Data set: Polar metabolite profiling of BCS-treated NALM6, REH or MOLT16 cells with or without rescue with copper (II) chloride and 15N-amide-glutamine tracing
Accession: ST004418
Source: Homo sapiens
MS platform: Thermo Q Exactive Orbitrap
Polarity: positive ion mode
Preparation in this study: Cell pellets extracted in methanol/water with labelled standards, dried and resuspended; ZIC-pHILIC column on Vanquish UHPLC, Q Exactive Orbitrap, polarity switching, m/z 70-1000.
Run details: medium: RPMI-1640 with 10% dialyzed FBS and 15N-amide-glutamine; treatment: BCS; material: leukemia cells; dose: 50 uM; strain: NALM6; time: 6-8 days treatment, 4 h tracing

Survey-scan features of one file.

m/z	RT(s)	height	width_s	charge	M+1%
124.087	34	1.2e6	16	-	-
85.076	65	9.9e5	5	-	-
85.076	85	9.7e5	11	1	5
904.587	102	4.0e6	13	1	52
124.087	102	2.5e6	6	-	-
790.555	102	2.2e6	15	1	56
627.531	102	1.5e6	13	1	49
838.551	102	1.1e6	13	1	44
812.541	102	9.8e5	12	1	53
902.571	102	9.2e5	13	1	50
836.536	102	9.0e5	12	1	59
750.534	103	1.5e6	31	1	49
902.390	103	1.2e6	10	1	60
768.546	105	6.4e6	38	1	52
419.314	105	1.2e6	26	-	-
674.281	105	1.0e6	10	1	30
856.577	105	9.9e5	19	1	57
718.534	105	9.3e5	44	-	-
782.563	106	1.7e7	26	1	51
810.595	106	1.6e7	22	1	47
808.580	106	1.5e7	22	1	52
391.283	106	5.4e6	23	1	30
768.582	106	4.8e6	26	1	46
794.599	106	4.5e6	22	1	54
806.565	106	3.2e6	22	1	56
792.584	106	2.7e6	26	1	53
834.597	106	2.6e6	20	1	51
724.522	106	2.5e6	34	1	47
832.582	106	2.5e6	19	1	44
766.531	106	2.1e6	29	1	48
84.509	106	2.1e6	29	-	-
752.551	106	2.0e6	37	1	46
744.551	106	1.7e6	34	1	44
744.587	106	1.6e6	32	1	45
796.578	106	1.1e6	28	1	49
84.620	106	9.9e5	31	-	-
87.399	106	9.4e5	29	1	12
794.563	106	8.9e5	23	1	51
760.578	108	4.2e7	32	1	47
786.595	108	2.0e7	29	1	48
732.550	108	1.3e7	29	1	44
758.562	108	1.1e7	29	1	46
788.609	108	8.1e6	31	1	45
784.577	108	7.5e6	26	1	41
734.565	108	7.1e6	37	1	43
766.567	108	6.1e6	22	1	46
746.566	108	3.0e6	37	1	44
718.570	108	2.6e6	32	1	51
746.603	108	2.5e6	31	1	43
706.533	108	2.3e6	29	1	42
836.607	108	2.1e6	23	1	38
780.547	108	1.9e6	22	1	58
474.008	108	1.7e6	28	-	-
772.578	108	1.6e6	28	1	48
730.535	108	1.4e6	28	1	50
774.594	108	1.3e6	35	1	48
384.771	108	1.3e6	15	2	47
756.546	108	1.2e6	22	1	47
830.566	108	1.2e6	17	1	60
720.584	108	1.0e6	31	-	-
854.562	108	8.8e5	19	1	52
393.285	112	1.1e7	17	1	21
376.258	112	5.8e6	16	1	22
442.036	112	3.3e6	17	1	17
399.249	112	1.5e6	19	1	21
239.127	112	1.4e6	23	1	15
470.068	112	1.3e6	19	1	23
311.184	113	3.4e6	13	1	17
434.311	113	2.4e6	17	1	22
701.554	113	1.7e6	28	1	38
716.554	113	1.1e6	31	-	-
680.516	113	9.5e5	22	-	-
149.060	116	1.3e7	25	1	10
703.570	116	8.2e6	35	1	45
163.075	116	2.5e6	26	1	11
243.182	116	1.3e6	15	2	32
122.096	116	1.3e6	23	-	-
315.121	118	3.4e6	25	1	22
332.148	118	2.9e6	25	1	20
124.087	121	5.6e6	7	-	-
524.371	121	1.6e6	23	-	-
85.076	122	2.6e6	7	-	-
496.340	122	1.0e6	23	1	27
335.105	125	2.9e6	21	1	16
160.043	127	2.5e6	24	1	6
176.071	127	1.3e6	22	1	10
244.190	129	2.3e6	25	1	17
226.180	131	4.5e6	21	1	13
348.063	131	1.6e6	24	1	19
459.067	134	2.0e6	15	1	24
124.087	137	2.9e6	4	-	-
122.096	137	1.2e6	111	1	12
238.082	144	3.9e6	13	1	11
239.148	144	3.8e6	10	1	11
137.071	146	3.0e6	40	1	7
192.160	146	2.8e6	12	1	9
239.066	147	1.0e8	9	1	11
195.077	147	6.8e6	9	1	10
133.076	147	2.0e6	9	-	-
177.066	147	1.0e6	9	-	-
195.123	149	4.4e6	19	1	8
114.091	152	9.2e5	40	-	-
167.082	155	3.9e7	19	1	9
149.071	155	5.5e6	24	1	11
85.076	155	3.0e6	6	-	-
124.087	155	2.8e6	12	1	7
121.076	155	1.8e6	22	1	9
98.071	155	9.5e5	10	-	-
294.053	160	1.0e6	21	-	-
151.097	162	1.6e6	18	1	7
366.073	165	1.2e6	30	1	18
85.076	165	1.1e6	6	-	-
170.045	165	1.1e6	28	1	12
521.084	169	1.6e6	37	1	33
470.068	169	1.6e6	6	-	-
212.055	172	1.0e6	25	-	-
102.055	174	2.0e6	16	-	-
183.077	174	1.1e6	10	-	-
155.082	175	5.8e6	18	1	7
83.060	177	1.5e6	31	-	-
417.019	177	1.0e6	22	1	21
123.055	178	2.3e6	13	1	6
124.087	180	1.7e6	6	-	-
341.042	180	1.3e6	19	1	17
170.118	183	1.6e6	24	1	10
304.298	184	1.3e6	49	-	-
192.087	186	4.6e6	15	1	9
313.102	189	1.4e6	19	1	13
137.082	193	1.8e6	6	-	-
140.082	193	1.5e6	6	-	-
112.087	193	1.4e6	6	-	-
98.071	193	1.4e6	6	-	-
101.071	193	1.3e6	6	-	-
136.087	193	9.5e5	6	-	-
73.076	193	9.3e5	6	-	-
166.098	198	2.4e6	28	1	9
85.076	198	1.2e6	9	-	-
124.087	199	1.2e6	13	-	-
185.092	204	2.2e7	19	1	9
478.952	204	8.8e5	54	-	-
290.086	206	4.0e6	19	1	11
170.081	208	2.3e6	18	1	10
479.944	208	9.0e5	54	1	18
477.949	209	5.2e6	53	-	-
95.060	212	1.8e6	18	1	5
878.872	212	1.7e6	19	1	36
113.071	214	1.8e7	18	1	6
466.906	214	1.9e6	28	1	18
873.916	215	2.1e6	23	1	37
131.034	215	1.4e6	15	1	7
124.087	217	2.2e6	7	-	-
450.932	218	6.1e6	28	1	17
85.076	218	1.5e6	6	-	-
98.071	218	8.8e5	6	-	-
168.066	220	1.2e6	16	1	10
343.112	224	3.1e6	29	1	15
213.087	225	1.1e6	60	-	-
410.939	230	1.6e6	60	-	-
445.977	231	8.1e7	71	-	-
447.972	231	1.0e7	65	-	-
258.079	231	2.5e6	58	-	-
172.061	233	1.7e6	22	1	9
215.102	234	1.6e6	39	-	-
257.076	236	2.2e7	58	-	-
446.979	236	1.5e7	65	-	-
180.087	236	9.3e6	38	1	7
448.975	236	1.7e6	65	-	-
335.104	236	1.6e6	42	1	17
171.077	236	1.0e6	33	1	8
124.087	240	3.6e6	6	-	-
143.082	241	3.0e6	10	-	-
301.101	243	1.1e6	44	1	16
136.062	244	5.3e6	7	-	-
136.062	250	7.1e6	15	1	6
124.087	250	1.4e6	6	-	-
143.082	254	5.6e6	20	1	7
841.942	254	9.5e5	57	1	42
117.085	268	2.7e6	19	-	-
124.087	270	1.6e6	4	-	-
289.054	275	9.5e6	22	1	13
124.087	276	1.8e6	6	-	-
120.066	282	8.8e5	7	-	-
255.043	285	2.1e6	6	-	-
89.997	286	9.2e5	10	-	-
254.124	288	1.0e6	26	1	12
166.086	289	1.1e7	26	1	10
120.081	289	5.7e6	20	1	6
175.110	289	1.3e6	22	-	-
176.114	291	1.5e7	25	-	-
129.105	291	1.0e7	26	-	-
255.043	298	1.8e6	9	1	12
120.066	298	1.1e6	7	-	-
89.997	298	9.4e5	10	-	-
148.061	301	4.7e6	45	1	6
186.076	302	1.4e6	26	-	-
220.118	302	1.1e6	80	-	-
202.071	307	9.4e5	25	1	9
101.071	308	1.0e6	6	-	-
255.043	310	1.5e6	10	-	-
120.081	311	1.7e6	13	-	-
